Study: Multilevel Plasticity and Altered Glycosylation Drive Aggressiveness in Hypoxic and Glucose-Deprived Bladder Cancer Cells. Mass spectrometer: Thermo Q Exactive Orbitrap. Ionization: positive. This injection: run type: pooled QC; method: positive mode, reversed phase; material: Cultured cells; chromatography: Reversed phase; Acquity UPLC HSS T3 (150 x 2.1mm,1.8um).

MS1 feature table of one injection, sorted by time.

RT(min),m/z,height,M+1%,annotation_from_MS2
0.21,148.9770,3.3e6,-,
0.32,163.0389,5.6e6,-,
0.34,79.0219,2.2e6,-,
0.38,148.9770,3.4e6,-,
0.55,125.9864,4.4e6,-,
0.62,146.1652,1.0e7,8,spermidine; C7H19N3 [M+H]+
0.62,129.1388,2.3e6,7,C7H17N2+
0.62,112.1125,1.4e6,5,
0.64,83.0381,6.7e5,-,
0.64,255.9385,4.7e5,19,
0.66,110.0091,5.2e6,3,
0.66,82.5378,4.9e6,-,
0.66,128.0195,4.3e6,3,
0.66,151.0353,3.6e6,5,
0.66,123.0406,3.1e6,4,
0.66,73.5326,1.4e6,-,
0.66,82.0145,1.3e6,-,
0.66,100.0249,1.3e6,14,
0.66,94.0457,1.1e6,-,
0.66,149.9529,9.3e5,-,
0.66,244.9467,7.7e5,-,
0.66,83.5365,7.3e5,-,
0.66,111.0099,6.5e5,-,
0.66,129.0202,5.2e5,-,
0.66,151.9497,4.8e5,-,
0.66,124.0414,4.1e5,-,
0.66,152.0360,3.9e5,-,
0.68,188.1758,6.2e6,9,N1-Acetylspermidine; C9H21N3O [M+H]+
0.71,203.2231,5.3e6,10,Spermine; C10H26N4 [M+H]+
0.71,147.1128,2.7e6,-,
0.71,130.0864,2.2e6,-,
0.73,175.1190,2.7e6,-,C6H15N4O2+
0.73,156.0768,7.6e5,-,
0.73,304.8943,6.1e5,-,
0.73,191.0767,3.9e5,-,
0.73,272.9440,3.8e5,-,
0.75,226.9514,1.2e7,-,
0.75,242.9254,6.4e6,-,
0.75,104.1068,3.7e6,-,C5H14NO [M]+
0.75,158.9641,2.5e6,-,
0.75,301.1409,2.5e6,18,
0.75,155.0679,2.2e6,6,
0.75,217.0472,1.9e6,10,
0.75,106.9510,1.0e6,-,
0.75,174.9381,9.2e5,-,
0.75,241.0682,8.6e5,10,
0.75,317.1148,7.3e5,-,
0.75,136.0734,5.5e5,-,
0.75,239.1617,4.2e5,14,
0.77,164.9206,2.1e6,-,
0.79,206.0554,9.9e6,5,
0.79,203.0527,8.0e6,7,
0.79,105.1107,7.7e6,2,
0.79,137.0709,5.6e6,6,C7H9N2O+
0.79,164.9301,2.2e6,-,
0.79,222.0293,2.1e6,-,
0.79,180.9039,1.2e6,-,
0.79,219.0266,1.1e6,-,
0.79,112.8961,1.1e6,-,
0.79,104.1355,1.1e6,-,
0.79,104.1039,9.4e5,-,
0.79,104.1019,8.8e5,-,
0.79,96.9223,8.1e5,-,
0.79,104.1112,8.0e5,-,
0.79,104.0962,5.9e5,-,
0.82,148.0604,6.5e6,5,glutamic acid; C5H9NO4 [M+H]+
0.82,130.0501,2.6e6,7,
0.82,90.0556,2.0e6,-,
0.82,132.0660,1.9e6,5,
0.82,142.9481,1.7e6,-,
0.82,170.0424,1.3e6,-,
0.82,134.0448,1.2e6,-,
0.82,192.0243,1.1e6,-,
0.82,80.9486,1.0e6,-,
0.82,104.1128,7.5e5,-,
0.82,178.0088,7.5e5,-,
0.82,104.1007,6.6e5,-,
0.82,169.9859,6.4e5,-,
0.82,80.0499,5.0e5,-,
0.82,104.1107,4.6e5,-,
0.82,120.0658,4.2e5,-,
0.82,155.0427,4.0e5,-,
0.82,104.0802,4.0e5,-,
0.82,156.0267,3.7e5,-,
0.82,102.0555,3.6e5,-,
0.84,184.0734,1.9e7,5,C7H15KNO2+
0.84,84.0814,4.7e6,-,C5H10N+
0.84,146.1176,2.0e6,8,C7H16NO2+
0.84,126.0221,1.0e6,-,
0.86,132.0769,4.5e7,4,
0.86,116.0709,2.0e7,6,
0.86,133.0739,4.9e5,-,
0.86,249.1557,4.8e5,-,
0.86,112.0509,4.0e5,-,
0.88,137.0458,4.2e7,4,
0.88,308.0908,1.7e7,10,
0.88,162.1125,8.9e6,7,C7H16NO3+
0.88,118.0865,6.7e6,5,
0.88,159.0278,5.2e6,6,
0.88,330.0727,4.9e6,10,
